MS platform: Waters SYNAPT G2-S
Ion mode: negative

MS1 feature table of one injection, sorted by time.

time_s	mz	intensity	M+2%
1133	143.962	2.2e2	-
1133	399.264	1.9e2	-
1136	585.330	2.8e2	-
1136	339.249	2.6e2	-
1136	221.135	2.6e2	-
1136	529.399	2.5e2	-
1136	266.007	2.4e2	-
1136	255.198	2.0e2	-
1136	267.124	2.0e2	-
1139	477.304	2.7e2	-
1139	723.527	2.5e2	-
1139	263.132	2.5e2	-
1139	336.222	2.1e2	-
1139	463.290	1.9e2	-
1142	569.270	2.8e2	-
1142	432.848	2.8e2	-
1142	351.177	2.6e2	-
1142	301.163	2.3e2	-
1142	475.136	2.3e2	-
1142	287.222	2.2e2	-
1142	253.111	2.1e2	-
1145	363.211	2.6e2	-
1145	148.910	2.2e2	-
1145	281.103	2.1e2	-
1145	327.212	1.8e2	-
1148	443.284	2.9e2	-
1148	189.896	2.7e2	-
1148	500.827	2.5e2	-
1148	499.340	2.5e2	-
1148	313.169	2.3e2	-
1148	177.868	2.1e2	-
1151	249.978	2.6e2	-
1151	146.995	2.4e2	-
1154	233.934	2.4e2	-
1154	444.870	2.1e2	-
1154	195.084	2.0e2	-
1157	594.808	2.8e2	-
1157	333.931	2.6e2	-
1157	369.163	2.2e2	-
1157	234.936	2.0e2	-
1162	458.848	2.8e2	-
1162	265.952	2.6e2	-
1162	730.762	1.9e2	-
1165	650.824	1.7e2	-
1168	232.918	2.2e2	-
1171	145.046	2.8e2	-
1171	341.199	2.5e2	-
1171	132.990	1.8e2	-
1174	86.998	2.0e2	-
